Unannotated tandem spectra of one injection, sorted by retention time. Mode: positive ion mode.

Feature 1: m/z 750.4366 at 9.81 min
M/Z|Rel. Int.
158.961|6
226.951|8
245.105|6
309.170|5
333.949|6
365.063|6
428.908|5
432.775|5
442.861|5
444.798|5
459.330|6
467.556|5
494.544|5
498.887|5
504.245|5
520.299|5
547.396|5
586.743|6
654.767|6
655.312|5
677.766|5
685.274|6
686.416|5
693.351|10
709.381|100
709.726|6
709.869|5
710.382|53
710.633|5
711.381|66
712.384|28
713.360|9
714.384|5
748.204|5
748.857|5
750.427|6

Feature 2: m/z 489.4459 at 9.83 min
M/Z|Rel. Int.
141.088|36
184.888|38
220.931|37
240.926|42
263.120|36
288.918|74
318.791|37
318.862|38
327.831|46
329.248|42
352.808|52
352.907|38
362.912|64
371.004|42
373.754|38
377.414|38
378.827|36
383.272|36
450.099|35
450.682|43
452.352|37
452.882|38
454.289|44
478.303|37
482.456|41
483.060|38
483.291|50
483.545|37
486.350|75
487.321|56
487.367|100

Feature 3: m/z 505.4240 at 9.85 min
M/Z|Rel. Int.
147.014|62
184.896|50
185.886|50
193.165|49
221.919|47
256.301|50
288.925|50
301.177|68
314.968|45
320.863|51
329.234|47
373.154|54
378.815|50
388.856|55
419.236|50
433.255|46
455.329|72
466.515|55
502.347|56
503.342|100
503.524|38

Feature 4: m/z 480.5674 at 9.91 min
M/Z|Rel. Int.
89.880|59
109.096|79
141.071|59
175.952|53
186.108|85
208.949|61
222.156|88
226.247|65
228.268|74
254.286|64
265.258|56
279.902|62
301.211|56
329.172|58
329.230|56
342.858|61
347.868|71
369.223|65
371.146|48
381.283|55
384.769|68
407.794|55
412.368|53
416.770|56
423.302|88
431.012|70
434.449|73
435.420|100
437.974|65
441.049|61
445.806|53
459.188|59
463.798|53
477.283|56
478.252|67
478.455|53

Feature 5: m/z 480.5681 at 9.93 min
M/Z|Rel. Int.
169.170|64
170.997|52
174.939|59
197.027|52
207.167|52
226.957|65
242.282|46
262.926|57
264.132|53
270.320|57
279.196|48
283.309|52
288.915|51
293.230|63
293.698|60
295.163|64
321.804|48
343.210|48
343.262|69
344.768|47
356.267|52
364.872|53
365.797|49
367.310|53
369.212|64
371.161|48
421.255|64
423.415|49
434.872|57
439.237|47
444.307|100
445.268|44
445.777|58
448.437|48
450.394|53
478.280|59

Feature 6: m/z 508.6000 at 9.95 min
M/Z|Rel. Int.
136.051|34
139.913|34
239.156|35
242.200|35
256.260|47
257.302|37
270.310|55
279.194|40
283.165|35
284.335|35
288.918|40
306.887|100
323.230|52
329.248|34
354.144|33
354.796|38
367.779|45
369.143|35
371.809|35
373.715|44
414.801|34
431.174|33
441.124|45
441.685|39
442.878|35
468.370|42
472.371|35
493.553|39
496.373|42
505.254|35
505.331|35
505.409|36
506.231|52
506.369|35
506.461|75
506.560|79

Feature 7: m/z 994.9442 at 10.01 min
M/Z|Rel. Int.
160.970|3
226.949|4
227.954|4
259.164|3
320.849|3
323.101|3
332.851|3
333.237|4
334.239|4
342.970|3
396.221|3
400.280|4
410.854|3
425.686|3
465.517|3
494.556|3
495.306|4
495.579|3
498.708|4
514.693|3
518.560|3
519.866|3
520.438|3
522.479|3
522.594|100
523.596|25
523.714|3
523.786|3
524.589|5
602.529|3
669.551|3
721.753|3
778.600|3
787.293|3
827.557|3
891.213|3

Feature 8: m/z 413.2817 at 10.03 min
M/Z|Rel. Int.
109.101|50
110.105|60
133.981|58
184.888|47
267.281|41
268.271|43
283.131|50
284.849|39
301.145|61
302.134|65
325.790|52
350.754|43
367.179|40
390.808|51
393.367|30
397.351|53
410.470|100
411.305|74
411.338|92
411.466|50

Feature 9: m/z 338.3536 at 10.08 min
M/Z|Rel. Int.
94.056|31
100.072|24
111.076|28
121.110|25
125.137|28
140.977|29
163.159|23
167.170|31
170.157|26
177.160|22
191.179|26
212.199|27
237.214|25
240.232|36
247.235|30
269.260|24
276.216|22
282.277|24
295.214|32
298.303|22
303.306|60
321.313|100
322.316|19

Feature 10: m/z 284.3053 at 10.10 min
M/Z|Rel. Int.
87.003|26
87.068|21
111.080|26
111.116|28
123.115|22
127.145|21
130.116|20
140.141|24
179.979|24
183.139|23
202.107|21
207.063|27
221.160|20
224.061|21
224.136|27
237.110|20
238.879|27
244.059|21
262.933|20
266.256|24
266.284|100
268.311|20
273.052|22
282.171|21
282.272|24

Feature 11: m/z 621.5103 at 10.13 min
M/Z|Rel. Int.
99.852|12
135.112|17
150.137|14
159.119|18
216.927|13
219.211|12
226.951|12
237.141|14
254.837|12
263.120|13
277.215|14
280.769|13
280.892|12
285.811|16
299.187|14
301.263|12
320.862|15
329.252|13
337.271|16
340.205|18
341.242|100
342.251|23
358.374|14
361.198|14
382.274|12
429.361|13
431.418|14
437.200|15
539.471|14
540.878|16
545.577|14
603.483|14
618.438|12
618.497|21
619.501|30
619.558|15

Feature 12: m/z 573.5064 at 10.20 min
M/Z|Rel. Int.
99.080|27
161.020|27
177.126|23
226.930|34
263.113|25
278.184|27
293.172|25
296.196|24
297.204|23
335.303|24
342.247|25
343.262|24
345.260|25
359.679|31
369.349|23
371.153|23
377.924|25
383.002|24
397.399|26
404.933|25
439.154|23
458.758|31
473.436|23
477.420|30
479.331|32
482.753|24
487.391|27
530.525|23
540.341|34
547.363|25
565.452|25
569.482|23
570.570|23
571.472|100

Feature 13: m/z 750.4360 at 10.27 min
M/Z|Rel. Int.
693.345|7
694.344|4
695.359|3
709.380|100
710.383|33
711.379|55
712.381|16
713.388|2

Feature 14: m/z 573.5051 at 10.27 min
M/Z|Rel. Int.
153.020|43
203.053|40
209.056|40
220.196|39
226.951|53
295.179|38
297.204|40
319.149|41
332.655|57
341.251|37
344.328|40
380.117|37
390.855|59
436.875|37
437.166|35
454.814|47
466.730|41
482.398|37
525.468|41
540.345|52
570.436|60
571.278|40
571.383|41
571.473|100
571.549|47

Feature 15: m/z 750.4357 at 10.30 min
M/Z|Rel. Int.
693.345|4
695.360|3
709.379|100
710.381|42
711.378|53
712.382|19
713.377|5

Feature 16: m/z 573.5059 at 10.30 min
M/Z|Rel. Int.
90.900|21
95.043|18
163.146|19
262.268|17
266.150|18
273.183|25
295.179|18
296.333|17
306.171|22
341.241|19
345.774|21
348.380|20
384.378|16
385.342|17
403.356|21
404.180|21
430.900|17
481.804|18
495.273|14
517.197|22
529.440|24
552.698|20
557.500|17
569.229|17
570.445|25
571.460|100
571.638|11

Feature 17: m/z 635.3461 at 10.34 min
M/Z|Rel. Int.
146.113|16
158.964|20
189.156|14
207.104|15
225.183|13
226.951|100
227.956|14
317.786|18
338.910|16
362.927|75
398.245|19
412.935|18
430.912|86
456.834|13
459.210|25
460.227|21
462.231|19
498.907|29
507.239|18
522.312|14
523.231|15
533.253|64
534.261|32
566.451|14
575.299|24
577.313|13
593.275|84
594.279|45
595.278|19
619.515|14
625.398|15
627.141|19
632.420|17
632.578|16
633.422|18
633.486|19

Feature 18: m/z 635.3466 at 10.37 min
M/Z|Rel. Int.
132.135|12
146.111|12
152.816|11
157.097|11
158.962|41
226.950|100
227.954|10
237.172|12
294.948|11
325.245|10
362.927|60
363.923|12
366.243|11
386.301|11
387.162|11
430.912|50
460.232|19
473.233|11
487.431|11
498.901|29
533.253|53
534.258|24
559.081|10
564.795|10
566.899|13
575.299|26
576.306|11
593.276|68
594.284|15
597.125|11
610.058|13
620.936|12
632.373|17
633.417|35
633.476|17
633.532|12

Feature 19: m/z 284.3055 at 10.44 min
M/Z|Rel. Int.
97.097|48
124.098|43
136.076|46
137.034|50
196.147|54
200.978|66
214.956|38
215.113|54
215.922|47
216.915|40
217.085|43
220.871|87
227.110|52
243.883|35
243.916|47
247.162|46
250.982|41
266.278|100
267.288|48
268.734|39
282.218|54
282.266|28

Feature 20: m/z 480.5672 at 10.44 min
M/Z|Rel. Int.
130.943|100
182.993|23
207.166|29
221.186|27
226.259|36
228.272|26
229.273|31
242.276|44
253.241|28
255.282|37
256.294|25
259.272|26
286.302|24
366.413|31
396.922|29
405.225|23
416.947|27
464.517|49
477.580|29
478.319|24
478.733|27

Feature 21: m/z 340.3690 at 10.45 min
M/Z|Rel. Int.
95.064|83
117.838|75
122.959|90
189.161|86
268.056|100
273.188|88
338.225|77
338.338|83

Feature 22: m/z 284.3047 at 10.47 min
M/Z|Rel. Int.
97.101|73
163.105|86
176.845|90
184.880|92
210.878|73
228.907|84
242.008|88
243.883|100
247.172|82
251.847|84
259.138|96
268.291|84
269.123|80
278.991|88

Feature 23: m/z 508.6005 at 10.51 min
M/Z|Rel. Int.
135.052|27
226.949|100
240.259|26
256.263|25
256.296|42
285.303|30
306.889|69
374.885|27
375.159|27
439.141|48
441.304|37
444.886|32
452.212|29
464.776|32
466.838|29
469.803|26
471.793|36
474.298|24
487.342|25
493.557|24
494.780|25
505.447|26
506.329|25
506.459|33
506.559|51

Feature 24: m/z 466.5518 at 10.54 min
M/Z|Rel. Int.
118.128|52
137.105|47
158.956|53
174.932|56
179.057|59
184.894|56
194.987|67
197.047|52
207.167|52
208.179|60
226.948|100
229.062|56
242.282|46
243.292|48
252.875|54
264.915|51
302.910|46
310.997|59
318.677|53
321.237|57
356.147|54
373.823|46
392.345|59
400.807|47
421.015|48
427.278|46
429.012|46
443.209|51
462.081|63
463.773|52

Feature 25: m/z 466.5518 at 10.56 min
M/Z|Rel. Int.
111.114|59
123.085|88
162.910|68
184.883|51
188.055|52
226.950|83
236.222|77
240.049|67
242.283|100
243.283|90
260.881|57
265.956|67
270.313|57
271.319|65
275.122|54
299.825|59
305.246|62
311.938|78
324.836|55
332.823|54
333.004|64
344.828|72
352.803|41
353.807|52
385.000|57
386.008|64
400.237|59
421.227|51
430.897|51
432.427|55
449.327|57
463.920|75

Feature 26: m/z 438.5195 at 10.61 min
M/Z|Rel. Int.
121.147|56
212.236|71
214.250|66
215.259|82
242.281|65
243.280|100
276.192|71
282.168|58
302.183|58
322.662|85
352.363|77
360.317|63
371.169|66
423.750|58
435.358|68
436.301|56
436.405|68

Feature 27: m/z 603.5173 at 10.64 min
M/Z|Rel. Int.
143.085|34
147.113|28
170.854|21
195.104|20
225.117|23
252.843|24
279.189|100
281.199|27
325.215|21
334.239|20
352.841|23
362.947|27
393.188|20
430.911|23
436.846|24
439.504|20
498.899|24
576.398|24
578.747|27
600.503|43
600.674|19
600.728|23
601.423|14
601.459|22
601.543|19
601.650|21

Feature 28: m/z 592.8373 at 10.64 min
M/Z|Rel. Int.
121.103|22
153.900|21
158.971|30
182.888|27
184.890|32
193.124|22
221.107|23
252.882|36
253.877|28
269.254|21
272.855|23
277.205|22
283.262|24
288.843|24
298.925|31
301.173|24
315.190|22
317.168|24
317.206|100
317.910|23
318.204|22
320.867|34
325.226|24
333.258|25
341.247|60
342.315|31
345.223|24
389.843|34
456.840|79
525.838|22
534.603|24
551.515|22
589.387|38
589.459|24
590.334|26
590.483|33

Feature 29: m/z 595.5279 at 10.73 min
M/Z|Rel. Int.
156.101|9
158.963|17
184.884|12
225.187|20
226.951|25
227.141|9
227.948|10
252.873|18
253.217|10
283.327|10
294.936|18
299.195|29
308.887|11
311.295|12
315.237|9
317.210|100
318.206|26
320.855|10
339.221|10
341.246|64
341.359|11
342.244|28
356.388|10
363.938|9
388.869|11
415.767|11
430.912|13
456.837|14
486.763|9
538.987|9
553.467|12
571.056|10
592.373|20
593.379|12
593.497|46

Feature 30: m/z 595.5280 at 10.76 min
M/Z|Rel. Int.
95.080|17
119.049|17
121.097|21
158.964|24
165.094|23
173.125|20
177.113|22
184.888|17
226.950|45
258.890|21
267.090|18
283.278|20
283.316|17
299.188|37
310.305|23
317.202|100
318.215|17
341.243|69
342.255|24
343.259|20
354.298|17
362.932|59
364.360|17
388.839|21
456.852|38
475.357|17
494.572|21
495.567|27
520.549|17
533.277|17
573.031|19
591.879|21
592.412|17
592.484|17
593.491|51
593.633|17

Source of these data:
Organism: Cyanobacteria
MS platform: maXis
Preparation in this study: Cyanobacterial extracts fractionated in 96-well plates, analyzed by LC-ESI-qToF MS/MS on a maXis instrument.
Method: LC-ESI-qToF MS/MS, maXis
Dataset: Cyanobacteria
Accession: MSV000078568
